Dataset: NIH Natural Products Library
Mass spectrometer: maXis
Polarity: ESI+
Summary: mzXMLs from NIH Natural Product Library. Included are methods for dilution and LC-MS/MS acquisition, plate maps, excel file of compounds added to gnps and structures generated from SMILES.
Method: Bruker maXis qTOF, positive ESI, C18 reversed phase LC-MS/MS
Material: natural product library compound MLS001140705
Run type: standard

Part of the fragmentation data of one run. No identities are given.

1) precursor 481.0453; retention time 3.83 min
130.9563=0.12, 148.0812=0.15, 186.0812=0.12, 196.0417=0.10, 203.0449=0.11, 241.0795=0.11, 248.9015=0.13, 250.2566=0.15, 252.0997=1.00, 253.1007=0.14, 270.1000=0.16, 271.1247=0.13, 283.0901=0.12, 285.0020=0.10, 342.2458=0.11, 410.0997=0.10, 447.2138=0.09, 479.1938=0.12

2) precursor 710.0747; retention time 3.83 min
184.0236=0.04, 196.0379=0.11, 203.0421=0.05, 214.0550=0.05, 217.0853=0.04, 217.8425=0.04, 233.0237=0.04, 252.0078=0.05, 252.0993=1.00, 253.1028=0.13, 270.1091=0.09, 318.9162=0.05, 318.9802=0.04, 410.8860=0.04, 463.1150=0.04, 481.2220=0.04, 573.1649=0.04, 707.8485=0.04

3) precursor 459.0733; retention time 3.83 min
145.1892=0.06, 150.8698=0.05, 160.0378=0.05, 162.0559=0.10, 165.9145=0.05, 174.0539=0.96, 175.0581=0.13, 176.0632=0.06, 182.0230=0.05, 211.0374=0.06, 230.1191=1.00, 231.0719=0.07, 231.1187=0.15, 232.1313=0.06, 255.9846=0.06, 311.0079=0.06, 411.8144=0.05, 425.4353=0.06

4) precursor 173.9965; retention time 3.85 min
95.9631=0.35, 106.9983=0.55, 111.8741=0.45, 118.0667=0.57, 120.0440=0.60, 127.0458=1.00, 128.0475=0.98, 130.0258=0.45, 132.0456=0.37, 133.9846=0.70, 138.9581=0.44, 140.9496=0.38, 156.0414=0.78, 156.9511=0.52, 157.0059=0.43, 157.9650=0.56

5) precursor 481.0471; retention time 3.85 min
125.9780=0.28, 142.9319=0.28, 154.1214=0.26, 185.1026=0.28, 195.9167=0.36, 196.0355=0.54, 197.0521=0.26, 250.1403=0.24, 252.0952=1.00, 253.1051=0.30, 254.1075=0.23, 270.0989=0.27, 283.0903=0.28, 287.9261=0.34, 296.9211=0.36, 297.8409=0.25, 359.0682=0.35, 378.2152=0.35

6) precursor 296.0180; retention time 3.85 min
115.0536=0.94, 116.0853=0.18, 140.0496=0.26, 141.0607=0.33, 142.0656=0.52, 143.0771=0.45, 144.0817=1.00, 146.0756=0.20, 167.0590=0.83, 168.0630=0.26, 176.8300=0.20, 197.9220=0.22, 256.0931=0.19, 269.1084=0.22, 280.0887=0.26, 281.1005=0.32, 284.0153=0.20, 294.0998=0.22

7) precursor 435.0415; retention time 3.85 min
100.0852=0.24, 178.1213=0.84, 205.1313=0.82, 221.8649=0.60, 254.9065=0.62, 261.0826=0.84, 278.0763=0.18, 281.0880=0.75, 289.0958=1.00, 303.0813=0.44, 305.0824=0.93, 306.0092=0.49, 307.0685=0.36, 340.1175=0.51, 346.1304=0.65, 356.0837=0.89, 391.4110=0.15, 431.8926=0.36

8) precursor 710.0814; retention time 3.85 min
115.9846=0.07, 140.1120=0.06, 143.1675=0.05, 196.0356=0.13, 202.0679=0.07, 207.9523=0.05, 226.9602=0.06, 250.8774=0.09, 251.8146=0.05, 251.9378=0.08, 252.0988=1.00, 252.1590=0.06, 253.1017=0.15, 309.1927=0.05, 369.8741=0.06, 420.2625=0.07, 436.1904=0.08, 471.1939=0.05

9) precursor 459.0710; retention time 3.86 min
118.0601=0.08, 124.9035=0.08, 130.0379=0.06, 162.0509=0.06, 167.8867=0.06, 173.8232=0.08, 174.0200=0.07, 174.0547=1.00, 175.0561=0.18, 176.0594=0.06, 177.8398=0.07, 193.0191=0.06, 230.1165=0.85, 230.1768=0.06, 231.1183=0.06, 232.1224=0.06, 246.0712=0.04, 353.2352=0.08

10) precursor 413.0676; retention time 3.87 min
114.0935=0.04, 185.0890=0.03, 198.0723=0.03, 213.0897=0.14, 241.0863=1.00, 242.0897=0.25, 243.0946=0.02, 255.1024=0.12, 256.1053=0.02, 262.9352=0.02, 282.1100=0.06, 283.0951=0.12, 284.1005=0.04, 326.1383=0.41, 326.1891=0.02, 327.0396=0.02, 327.1418=0.10, 328.1384=0.03

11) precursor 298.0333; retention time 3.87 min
115.0533=0.06, 117.0698=0.07, 128.0484=0.05, 140.0496=0.05, 141.0561=0.04, 142.0626=0.05, 143.0736=0.10, 144.0811=1.00, 145.0869=0.04, 155.0601=0.06, 157.0733=0.04, 167.0607=0.08, 255.0867=0.04, 256.0989=0.13, 271.1204=0.04, 280.0981=0.06, 281.1057=0.10, 296.1168=0.25

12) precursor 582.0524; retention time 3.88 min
99.8723=0.49, 130.0652=0.42, 203.0833=0.72, 215.0961=0.43, 237.0910=0.52, 238.0947=0.52, 239.0933=0.45, 249.0589=0.39, 250.0933=0.42, 258.0844=0.38, 332.8963=0.64, 341.1243=0.51, 396.1048=0.48, 438.1148=0.67, 440.1465=0.42, 495.1767=1.00, 495.2420=0.44, 548.8334=0.61

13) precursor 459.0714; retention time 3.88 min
97.9129=0.04, 106.0619=0.04, 144.9665=0.04, 146.0613=0.04, 149.0470=0.04, 162.0527=0.07, 174.0228=0.05, 174.0547=1.00, 175.0582=0.16, 188.0824=0.04, 191.8156=0.05, 207.9238=0.04, 226.1306=0.04, 230.1169=0.58, 231.1186=0.15, 289.8681=0.04, 296.1297=0.05, 422.1827=0.04

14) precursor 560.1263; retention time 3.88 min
138.8992=0.79, 170.9723=0.67, 200.0925=0.69, 206.9606=0.97, 216.0693=0.72, 221.1039=0.53, 270.0145=0.14, 294.8467=0.55, 302.1156=0.55, 305.1953=0.33, 342.8947=0.59, 342.9684=1.00, 360.8433=0.52, 366.0338=0.59, 395.0383=0.62, 441.0113=0.47, 465.9856=0.24

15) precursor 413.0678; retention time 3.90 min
114.0926=0.09, 129.0682=0.02, 131.1252=0.02, 141.0015=0.02, 185.0976=0.03, 213.0898=0.10, 241.0856=1.00, 242.0878=0.12, 243.0845=0.04, 255.1042=0.10, 256.1008=0.02, 282.1102=0.08, 283.0390=0.02, 283.0949=0.11, 284.0991=0.05, 284.9953=0.02, 326.1380=0.56, 327.1444=0.10

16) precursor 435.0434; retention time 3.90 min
116.0938=0.74, 142.0660=0.72, 165.0849=0.65, 180.8836=0.68, 212.8222=0.98, 214.0492=0.58, 248.0074=0.42, 261.0824=0.60, 286.0412=0.53, 294.9693=0.70, 305.0836=0.72, 307.0927=0.51, 308.0875=0.75, 318.1064=0.61, 321.1879=0.63, 323.8865=1.00, 346.1515=0.61, 397.7481=0.54

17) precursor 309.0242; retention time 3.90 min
99.9458=0.55, 115.0497=0.62, 140.0483=0.67, 155.0617=0.72, 156.0471=0.47, 162.0723=0.66, 167.0588=0.53, 196.0045=0.41, 213.1533=0.42, 227.8935=0.55, 249.0240=0.66, 265.1242=0.61, 293.8492=0.50, 294.1120=0.41, 295.1027=0.50, 296.1191=1.00, 297.1246=0.76, 307.1105=0.76

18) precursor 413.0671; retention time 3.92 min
98.0618=0.01, 114.0924=0.04, 155.0468=0.01, 185.0969=0.02, 198.0654=0.01, 213.0903=0.11, 214.0941=0.03, 241.0863=1.00, 242.0881=0.18, 243.0910=0.03, 255.1021=0.09, 256.1049=0.02, 282.1119=0.05, 283.0938=0.05, 284.0979=0.02, 326.1383=0.31, 327.1415=0.06, 328.1422=0.01

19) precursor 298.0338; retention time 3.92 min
115.0527=0.10, 117.0713=0.17, 142.0686=0.07, 143.0737=0.09, 144.0813=1.00, 145.0841=0.15, 155.0604=0.10, 157.0750=0.11, 254.0894=0.05, 255.0929=0.06, 256.0975=0.42, 257.0938=0.11, 268.1008=0.05, 269.1079=0.06, 270.1104=0.06, 271.1192=0.29, 280.0995=0.06, 296.1161=0.08

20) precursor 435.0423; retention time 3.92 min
131.0952=0.54, 142.0646=0.62, 174.0567=0.84, 203.0677=0.60, 205.0464=0.74, 205.1291=0.52, 206.0565=0.66, 219.0603=1.00, 252.0985=0.84, 260.9378=0.76, 261.0664=0.50, 275.9660=0.64, 279.0826=0.82, 327.9503=0.60, 335.1037=0.62, 340.1393=0.76, 346.1297=0.76, 349.1174=0.56

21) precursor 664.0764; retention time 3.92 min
224.0043=0.30, 276.2769=0.23, 288.9332=0.22, 305.0697=0.22, 328.7004=0.26, 333.0411=0.28, 335.0563=0.32, 353.0629=0.30, 356.9027=0.21, 366.0827=0.23, 435.1855=1.00, 436.1299=0.29, 436.1913=0.71, 437.1873=0.52, 494.2497=0.30, 499.8494=0.21, 527.2833=0.27, 626.8464=0.27

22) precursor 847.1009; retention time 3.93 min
146.8511=0.23, 250.7701=0.22, 279.2556=0.21, 345.1423=0.15, 389.9120=0.14, 416.0338=0.14, 418.0538=0.14, 435.1854=1.00, 435.2638=0.15, 436.1949=0.38, 437.1810=0.14, 464.9415=0.17, 472.8368=0.15, 570.7517=0.21, 597.0666=0.21, 597.7720=0.16, 630.7742=0.16, 698.1653=0.15

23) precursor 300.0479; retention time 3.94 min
116.0575=0.10, 130.0635=0.12, 140.0484=0.10, 142.0642=0.17, 143.0723=0.23, 144.0809=0.90, 145.0839=0.15, 157.0753=0.29, 195.9613=0.12, 255.0990=0.17, 255.7780=0.09, 256.0981=1.00, 257.0973=0.39, 270.1142=0.13, 271.1212=0.54, 272.1237=0.15, 280.0959=0.13, 282.1100=0.11

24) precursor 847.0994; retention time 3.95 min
175.9842=0.10, 272.8013=0.09, 305.0739=0.16, 425.4726=0.09, 435.1884=1.00, 436.1925=0.34, 436.6832=0.07, 437.1957=0.08, 437.2449=0.08, 446.0786=0.07, 468.8984=0.11, 560.8107=0.07, 588.7993=0.06, 589.9444=0.07, 595.0020=0.10, 603.7971=0.11, 604.2471=0.07, 605.2358=0.08

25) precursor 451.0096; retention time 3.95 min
132.0908=0.44, 178.0098=0.75, 239.1552=0.64, 240.1073=0.57, 261.1020=0.87, 296.1227=0.57, 303.1229=0.52, 323.2209=0.61, 324.2308=1.00, 341.2287=0.69, 355.1418=0.64, 359.2409=0.54, 376.9506=0.75, 431.2560=0.49, 435.1665=0.85, 435.3367=0.62, 437.8985=0.84, 449.2579=0.52

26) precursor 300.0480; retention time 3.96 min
115.0553=0.07, 117.0662=0.07, 142.0653=0.13, 143.0722=0.08, 144.0809=0.63, 145.0848=0.15, 154.0639=0.11, 157.0762=0.11, 255.0930=0.14, 256.0994=1.00, 257.1007=0.20, 258.0997=0.08, 268.1005=0.07, 269.1062=0.22, 270.1116=0.18, 271.1241=0.62, 272.1253=0.09, 281.0974=0.07

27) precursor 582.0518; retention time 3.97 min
128.1118=0.33, 137.1523=0.33, 203.0814=0.39, 226.0794=0.39, 236.0831=0.75, 237.0636=0.35, 237.0933=0.54, 248.0818=0.52, 254.0631=0.47, 258.0835=0.97, 258.9482=0.36, 276.0970=0.34, 291.0876=0.41, 370.8773=0.33, 395.1190=0.74, 438.1241=1.00, 495.1787=0.68, 496.1797=0.59

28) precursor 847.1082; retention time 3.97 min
180.1029=0.11, 201.0392=0.12, 248.9078=0.09, 297.1370=0.11, 304.2047=0.08, 305.0836=0.09, 328.1990=0.12, 329.9681=0.10, 354.0096=0.13, 376.8885=0.08, 435.1872=1.00, 435.2443=0.10, 436.1924=0.28, 452.1645=0.10, 489.8437=0.10, 578.8204=0.10, 653.8804=0.09, 808.0092=0.09

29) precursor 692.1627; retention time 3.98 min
131.8300=1.00, 133.0968=0.72, 302.9494=0.69, 333.0556=0.67, 335.1583=0.61, 358.0240=0.51, 360.0350=0.74, 361.0620=0.52, 362.0443=0.69, 369.7628=0.74, 392.8532=0.51, 399.8228=0.56, 408.9035=0.72, 426.8445=0.57, 435.1993=0.84, 436.0924=0.71, 442.8180=0.49, 481.7153=0.57

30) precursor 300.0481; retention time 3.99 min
117.0659=0.06, 130.0653=0.12, 142.0645=0.12, 143.0738=0.07, 144.0799=0.60, 145.0821=0.10, 155.0601=0.06, 157.0752=0.27, 158.0804=0.04, 254.0928=0.07, 255.0920=0.17, 256.0989=1.00, 257.1012=0.16, 269.1075=0.24, 270.1160=0.06, 271.1213=0.38, 272.1237=0.08, 280.0962=0.05

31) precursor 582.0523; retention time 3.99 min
146.0232=0.31, 163.9285=0.26, 203.0843=0.31, 236.0863=0.35, 237.0964=0.44, 238.0970=0.25, 238.1048=0.25, 248.0887=0.23, 258.0884=0.46, 276.0865=0.24, 291.0939=0.19, 301.8210=0.19, 355.8955=0.22, 395.1170=0.68, 438.1278=0.51, 439.1287=0.36, 495.1825=1.00, 496.1872=0.44

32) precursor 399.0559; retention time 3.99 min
97.0618=0.18, 128.0639=0.27, 143.1602=0.28, 170.0805=0.28, 180.0146=0.31, 184.0424=0.18, 195.0399=0.19, 227.0695=0.95, 236.0839=0.11, 249.1149=0.23, 269.0801=0.27, 274.1240=0.24, 297.9024=0.30, 312.1248=1.00, 313.1172=0.20, 314.1323=0.20, 359.2337=0.25, 383.3333=0.22

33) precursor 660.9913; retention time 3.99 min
144.0737=0.13, 242.0940=0.08, 242.9215=0.10, 266.0679=0.09, 269.1028=0.09, 282.0728=0.10, 300.1394=0.09, 332.9936=0.14, 333.0437=1.00, 334.0526=0.31, 335.0418=0.29, 336.0477=0.10, 337.0591=0.09, 351.0540=0.13, 352.0648=0.10, 353.0438=0.13, 362.0757=0.13, 435.1908=0.16

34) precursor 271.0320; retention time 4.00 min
98.9751=0.25, 115.0518=0.23, 121.0302=0.21, 126.0493=0.23, 128.9458=0.22, 143.0793=0.22, 154.0682=0.26, 166.0631=0.25, 174.0557=0.53, 179.0599=0.22, 209.9948=0.29, 228.9612=0.27, 255.0954=0.75, 256.0995=1.00, 257.1061=0.31, 258.1096=0.30, 268.1027=0.28, 269.1063=0.36

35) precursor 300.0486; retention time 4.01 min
115.0553=0.05, 117.0677=0.04, 127.0559=0.05, 130.0686=0.06, 142.0646=0.06, 143.0715=0.19, 144.0807=0.63, 145.0842=0.06, 154.0645=0.07, 157.0760=0.20, 158.0825=0.06, 255.0907=0.13, 256.0986=1.00, 257.1033=0.22, 269.1047=0.25, 270.1101=0.05, 271.1219=0.63, 272.1255=0.12

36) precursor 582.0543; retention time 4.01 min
109.0543=0.20, 201.0350=0.22, 203.0797=0.70, 236.0890=0.59, 237.0937=0.36, 238.1002=0.38, 248.0853=0.39, 254.0574=0.49, 258.0835=0.38, 276.0840=0.26, 328.6643=0.22, 395.1236=0.34, 437.1434=0.23, 438.1188=0.49, 439.1185=0.24, 495.1814=1.00, 496.1944=0.34, 497.2055=0.20

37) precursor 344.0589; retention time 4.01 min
96.0215=0.11, 142.0670=0.16, 155.0195=0.10, 166.0658=0.11, 175.0295=0.11, 193.0936=0.11, 211.8564=0.14, 218.0981=0.10, 227.0170=0.11, 228.0828=0.11, 242.0972=0.12, 254.1048=0.18, 256.0997=1.00, 257.1042=0.31, 258.1098=0.11, 269.1065=0.23, 271.1202=0.66, 272.1206=0.20

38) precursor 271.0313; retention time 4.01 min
115.0604=0.12, 116.0531=0.16, 120.0382=0.12, 154.0596=0.14, 157.0282=0.16, 174.0552=0.17, 175.0637=0.12, 194.9955=0.14, 195.8580=0.14, 252.0797=0.26, 254.0886=0.18, 255.0934=0.56, 256.0984=1.00, 257.1092=0.17, 258.1098=0.13, 267.0526=0.13, 268.0942=0.27, 269.1054=0.44

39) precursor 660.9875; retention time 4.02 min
145.9712=0.08, 190.9287=0.08, 216.9680=0.08, 254.0653=0.08, 332.9902=0.10, 333.0428=1.00, 334.0489=0.45, 335.0403=0.69, 351.0554=0.15, 352.0491=0.09, 353.0511=0.20, 354.0596=0.08, 361.0506=0.09, 362.0725=0.22, 363.0350=0.09, 363.0834=0.23, 364.0680=0.14, 485.8258=0.08

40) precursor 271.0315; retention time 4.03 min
115.0546=0.07, 142.0661=0.12, 155.0699=0.04, 166.0653=0.04, 217.0880=0.05, 227.0862=0.03, 228.0792=0.03, 229.0849=0.03, 242.0983=0.03, 243.1015=0.04, 244.1051=0.03, 253.0863=0.04, 254.0943=0.08, 255.0932=0.48, 256.0981=1.00, 257.1028=0.15, 268.0968=0.08, 269.1059=0.25

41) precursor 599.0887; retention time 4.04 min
143.0739=0.01, 144.0816=0.13, 145.0848=0.05, 157.0763=0.13, 158.0837=0.03, 159.0801=0.02, 256.0984=0.21, 257.1018=0.02, 270.9891=0.01, 271.1227=1.00, 272.1276=0.18, 273.1266=0.02, 283.1245=0.03, 300.0914=0.02, 300.1490=0.70, 301.1525=0.14, 303.1627=0.01, 454.1090=0.01

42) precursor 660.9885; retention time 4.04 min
101.0832=0.04, 182.8189=0.04, 202.9430=0.04, 235.7449=0.05, 245.8434=0.04, 269.1028=0.07, 301.3548=0.04, 304.2501=0.05, 333.0420=1.00, 334.0452=0.14, 335.0417=0.49, 336.0474=0.17, 351.0576=0.15, 352.0503=0.07, 353.0509=0.08, 362.0707=0.08, 364.0638=0.05, 374.0812=0.04

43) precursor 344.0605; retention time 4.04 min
123.1150=0.26, 128.0483=0.40, 156.0466=0.24, 156.0603=0.33, 179.0735=0.25, 213.0111=0.19, 255.0915=0.23, 256.1005=1.00, 256.1282=0.24, 257.1024=0.34, 257.1708=0.22, 258.1100=0.22, 260.9283=0.19, 269.1161=0.32, 270.1138=0.19, 271.1204=0.78, 272.1276=0.25, 284.1193=0.26

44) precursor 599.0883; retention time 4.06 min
143.0686=0.02, 144.0807=0.17, 145.0805=0.02, 157.0765=0.15, 158.0781=0.02, 255.0878=0.02, 256.0996=0.15, 257.1018=0.02, 258.1078=0.02, 259.0607=0.01, 271.1222=1.00, 272.1258=0.25, 273.1275=0.02, 283.1160=0.02, 300.1492=0.79, 301.1522=0.19, 302.1539=0.04, 596.8458=0.02

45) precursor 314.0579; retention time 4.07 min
130.0651=0.32, 137.0383=0.50, 142.0683=0.36, 144.0788=0.43, 154.0622=0.37, 170.0470=0.53, 192.0333=0.32, 194.9735=0.30, 198.9678=0.36, 202.0991=0.31, 202.7900=0.35, 241.0865=0.41, 256.0963=1.00, 257.1043=0.32, 259.1087=0.36, 269.1161=0.81, 271.1234=0.83, 295.9310=0.37

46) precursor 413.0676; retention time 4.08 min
114.0908=0.03, 185.0966=0.01, 213.0905=0.11, 214.0922=0.02, 241.0865=1.00, 242.0883=0.17, 243.0909=0.01, 255.1026=0.08, 256.1053=0.01, 282.1107=0.05, 283.0960=0.08, 284.0990=0.02, 326.1384=0.33, 327.1426=0.08

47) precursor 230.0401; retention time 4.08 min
96.0391=0.35, 97.9069=0.23, 116.9877=0.25, 129.0547=0.32, 138.9787=0.33, 146.0635=0.29, 147.8779=0.19, 156.0442=0.25, 156.0870=0.24, 165.0671=0.13, 168.9793=0.23, 174.0518=1.00, 175.0532=0.25, 176.0527=0.21, 192.9776=0.27

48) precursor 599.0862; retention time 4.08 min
144.0793=0.21, 145.0817=0.15, 160.8219=0.16, 179.0601=0.16, 222.0220=0.17, 225.1079=0.14, 232.7535=0.15, 256.1001=0.37, 257.1017=0.21, 270.1057=0.14, 271.1207=1.00, 272.1281=0.31, 276.1909=0.13, 283.1169=0.25, 290.1728=0.13, 300.1453=0.79, 301.1521=0.29, 354.8641=0.14

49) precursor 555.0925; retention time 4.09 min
131.1181=0.12, 140.0672=0.08, 150.8307=0.10, 153.8596=0.09, 179.0388=0.08, 241.0859=0.32, 242.0944=0.18, 243.0910=0.13, 255.0879=0.11, 282.3506=0.08, 283.0960=1.00, 284.1027=0.17, 285.0981=0.10, 293.8596=0.09, 327.1219=0.09, 354.1381=0.15, 371.1492=0.10, 425.1768=0.08

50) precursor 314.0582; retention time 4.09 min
115.9610=0.28, 127.0592=0.28, 128.0517=0.24, 130.0696=0.24, 142.0623=0.28, 213.0865=0.32, 214.0755=0.31, 228.0979=0.27, 236.9105=0.25, 241.0827=0.26, 243.1203=0.31, 248.0514=0.30, 256.0977=1.00, 268.1337=0.38, 269.1011=0.30, 271.1099=0.25, 271.1367=0.30, 295.9444=0.29

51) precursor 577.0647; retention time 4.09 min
133.0899=0.64, 179.9053=0.58, 236.0878=0.56, 252.0672=0.56, 254.0606=0.79, 258.0747=0.54, 259.1181=0.55, 278.1412=0.71, 300.1501=0.50, 338.7460=0.54, 350.8898=0.55, 375.1296=1.00, 389.8728=0.50, 396.1185=0.50, 405.1494=0.56, 438.1320=0.49, 483.5913=0.71, 490.2007=0.51

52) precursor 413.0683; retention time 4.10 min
114.0913=0.03, 185.0945=0.02, 213.0909=0.10, 214.0938=0.02, 241.0864=1.00, 242.0885=0.14, 243.0947=0.01, 255.1016=0.05, 256.1063=0.02, 282.1121=0.06, 283.0969=0.09, 284.0978=0.01, 326.1387=0.24, 327.1410=0.06

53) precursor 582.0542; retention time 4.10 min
146.0223=0.25, 203.0807=0.49, 204.0854=0.16, 217.0897=0.17, 235.0739=0.15, 236.0884=0.53, 238.1013=0.28, 248.0874=0.17, 249.0935=0.18, 254.0608=0.72, 258.0866=0.52, 276.0821=0.32, 291.0948=0.24, 395.1142=0.36, 438.1244=0.51, 439.1257=0.20, 495.1792=1.00, 496.1802=0.36

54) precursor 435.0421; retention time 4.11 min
199.0631=0.68, 235.0607=0.59, 236.8737=0.61, 261.0804=0.82, 271.9799=0.73, 279.0887=1.00, 280.0843=0.66, 282.8490=0.62, 282.8892=0.75, 288.0982=0.62, 295.6979=0.58, 305.0757=0.65, 307.0753=0.96, 346.1357=0.83, 353.0666=0.65, 417.1712=0.61, 418.4730=0.65, 427.8979=0.63

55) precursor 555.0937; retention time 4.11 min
114.0890=0.36, 121.1047=0.31, 164.9188=0.34, 170.1039=0.32, 185.1268=0.68, 222.9065=0.37, 238.1527=0.37, 241.0824=1.00, 242.0880=0.45, 261.1275=0.33, 272.9260=0.42, 282.1064=0.54, 283.0929=0.31, 285.1028=0.30, 325.1020=0.35, 371.1649=0.36, 413.1888=0.35, 538.2945=0.30

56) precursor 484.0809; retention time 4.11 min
114.0919=0.15, 132.0038=0.15, 148.1685=0.14, 156.0397=0.13, 157.0183=0.13, 158.1025=0.16, 179.8999=0.18, 199.8135=0.12, 234.0700=0.12, 241.0840=0.69, 242.0893=0.35, 256.0993=0.15, 283.0958=1.00, 283.1336=0.16, 284.0964=0.42, 300.1240=0.15, 316.8333=0.12, 357.3578=0.12

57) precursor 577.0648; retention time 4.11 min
123.0244=0.72, 141.9887=0.68, 156.0671=0.68, 186.8450=0.74, 201.0308=0.87, 236.0901=0.81, 254.0555=0.89, 277.8936=0.67, 281.0945=0.78, 297.9026=0.80, 308.9230=0.81, 320.2184=1.00, 346.9231=0.68, 347.4311=0.85, 380.8321=0.68, 381.9476=0.70, 424.7829=0.83, 447.1297=0.68

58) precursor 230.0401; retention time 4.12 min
94.9732=0.24, 118.0621=0.25, 128.0482=0.24, 132.0449=0.25, 139.1242=0.22, 140.9141=0.18, 145.0166=0.20, 149.0079=0.19, 150.1031=0.17, 167.9202=0.20, 168.9223=0.21, 173.7863=0.18, 174.0543=1.00, 174.0777=0.25, 175.0616=0.26, 179.0787=0.21, 186.0351=0.22, 192.0442=0.24

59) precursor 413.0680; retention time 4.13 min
114.0918=0.04, 185.0951=0.01, 213.0897=0.11, 214.0936=0.02, 241.0864=1.00, 242.0895=0.19, 243.0922=0.01, 255.1014=0.07, 256.1042=0.01, 282.1125=0.06, 283.0967=0.08, 284.0992=0.01, 326.1388=0.28, 327.1409=0.06

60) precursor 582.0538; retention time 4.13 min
146.0213=0.39, 184.0623=0.17, 203.0802=0.62, 226.0676=0.19, 236.0843=0.36, 237.0908=0.58, 248.0858=0.31, 254.0618=0.43, 258.0850=0.54, 276.0814=0.29, 341.1044=0.19, 395.1173=0.43, 410.1241=0.20, 438.1219=0.76, 439.1283=0.29, 495.1853=1.00, 496.1837=0.41, 497.1888=0.28

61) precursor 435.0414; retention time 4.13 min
100.9791=0.35, 139.1102=0.49, 142.0575=0.37, 213.0807=0.37, 253.0889=0.37, 261.0895=0.48, 279.0983=0.54, 288.0915=0.40, 307.0963=0.35, 323.0168=0.42, 325.8740=0.55, 328.2207=0.49, 346.1329=0.68, 347.1335=1.00, 348.1141=0.34, 352.4051=0.35, 388.8163=0.41, 421.1360=0.35

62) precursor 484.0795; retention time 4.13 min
98.0596=0.17, 114.0891=0.05, 185.0998=0.05, 185.1285=0.12, 198.8582=0.05, 213.0917=0.06, 241.0853=1.00, 242.0900=0.21, 243.0849=0.05, 255.1015=0.23, 256.0990=0.09, 283.0971=0.71, 284.0977=0.12, 285.0955=0.05, 300.1218=0.08, 354.1297=0.08, 397.1729=0.08, 398.1703=0.05

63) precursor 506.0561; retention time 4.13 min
128.0662=0.58, 140.1002=0.49, 189.1837=0.65, 229.0668=0.64, 249.9451=0.51, 253.0636=0.57, 277.8903=0.73, 293.1162=0.61, 309.9069=0.54, 322.1070=0.52, 341.2341=0.46, 370.7050=0.65, 376.1097=1.00, 377.1215=0.61, 403.1488=0.59, 416.1962=0.51, 430.2272=0.61, 472.4604=0.59

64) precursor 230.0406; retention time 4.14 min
99.0386=0.34, 118.9678=0.33, 120.0464=0.40, 122.0726=0.28, 128.0550=0.41, 144.0070=0.48, 146.0563=0.50, 150.1008=0.38, 156.0397=0.37, 165.0211=0.32, 174.0534=1.00, 175.0665=0.31, 175.9550=0.42, 177.0047=0.28

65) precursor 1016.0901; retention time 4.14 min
251.8524=0.13, 297.6828=0.10, 305.0837=0.08, 358.2953=0.07, 367.1382=0.07, 379.1213=0.08, 392.2579=0.06, 435.1861=1.00, 435.2908=0.07, 436.1882=0.24, 506.2418=0.09, 604.0511=0.07, 604.2306=0.21, 605.5146=0.11, 609.2325=0.08, 699.7861=0.07, 723.9412=0.07, 803.6825=0.07

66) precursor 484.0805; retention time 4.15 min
98.0599=0.12, 114.0938=0.11, 166.9646=0.07, 185.0961=0.10, 186.1328=0.09, 198.0654=0.06, 213.0914=0.09, 214.0957=0.10, 240.7828=0.07, 240.9435=0.07, 241.0853=1.00, 242.0905=0.35, 255.1030=0.19, 256.1035=0.14, 282.1065=0.07, 283.0957=0.78, 284.0979=0.33, 355.1429=0.07

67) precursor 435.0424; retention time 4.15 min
142.0646=0.53, 151.9448=0.46, 164.9468=0.63, 182.0660=0.57, 190.9617=0.46, 203.9619=0.60, 241.8371=0.62, 261.0808=0.80, 278.8698=0.63, 279.0950=0.42, 296.1120=0.43, 305.0814=0.79, 306.0823=0.42, 307.0847=1.00, 318.0921=0.42, 347.1454=0.70, 348.1219=0.56, 349.8763=0.49

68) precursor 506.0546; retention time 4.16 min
121.8417=0.72, 182.0552=1.00, 233.0966=0.17, 256.0292=0.85, 265.7921=0.37, 285.8526=0.60, 294.9521=0.47, 304.1086=0.63, 313.2018=0.75, 322.1051=0.53, 328.9926=0.80, 376.1199=0.68, 377.1086=0.87, 393.1253=0.45, 419.1367=0.60, 420.1642=0.42, 442.2108=0.53

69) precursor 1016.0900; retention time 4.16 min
242.0605=0.06, 339.1122=0.06, 357.2411=0.07, 383.0413=0.09, 383.3101=0.07, 396.0113=0.07, 396.2014=0.06, 435.1867=1.00, 435.2739=0.06, 436.1859=0.17, 437.1861=0.12, 579.1315=0.06, 595.7928=0.06, 604.2345=0.20, 605.2116=0.14, 605.2444=0.06, 607.2401=0.06, 875.5453=0.07

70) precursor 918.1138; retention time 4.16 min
219.0868=0.56, 249.0145=0.55, 250.9106=0.73, 412.9298=0.49, 435.1832=0.84, 443.1362=0.51, 504.9929=0.59, 506.2227=1.00, 545.9575=0.81, 565.9603=0.53, 638.7416=0.49, 677.9705=0.70, 688.9297=0.57, 693.2305=0.56, 789.9749=0.81, 791.0762=0.62, 854.3682=0.56, 897.1248=0.56

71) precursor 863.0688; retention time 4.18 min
133.9845=0.13, 217.0794=0.19, 341.8519=0.15, 355.3289=0.11, 359.1697=0.12, 386.9582=0.17, 398.1292=0.11, 408.6942=0.11, 435.1852=0.13, 451.1653=1.00, 452.1618=0.36, 453.1628=0.18, 454.1685=0.12, 473.1353=0.12, 486.0320=0.13, 537.8470=0.12, 570.8229=0.13, 663.7344=0.13

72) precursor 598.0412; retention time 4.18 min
123.0266=0.24, 130.0763=0.19, 134.9993=0.16, 146.0273=0.16, 146.0466=0.25, 148.8524=0.18, 178.9961=0.17, 203.0828=0.31, 234.0711=0.41, 235.0722=0.19, 235.1034=0.18, 237.0973=0.21, 252.0809=1.00, 258.0842=0.23, 264.1000=0.19, 408.1151=0.16, 511.1751=0.52, 512.1910=0.17

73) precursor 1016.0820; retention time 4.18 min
191.0277=0.10, 242.0569=0.10, 245.1665=0.10, 270.1710=0.09, 332.9575=0.11, 367.1249=0.09, 435.1869=1.00, 436.1834=0.32, 436.1896=0.26, 514.1546=0.09, 515.1514=0.08, 533.1538=0.10, 553.7158=0.08, 604.2266=0.21, 605.2369=0.16, 605.2710=0.10, 710.7473=0.10, 753.8243=0.11

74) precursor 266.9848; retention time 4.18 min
112.9883=0.37, 126.8999=0.19, 134.9770=0.45, 168.0634=0.40, 169.0775=0.33, 183.0541=0.90, 201.0589=0.42, 223.1829=0.52, 241.0918=0.38, 252.0556=1.00, 252.7722=0.42
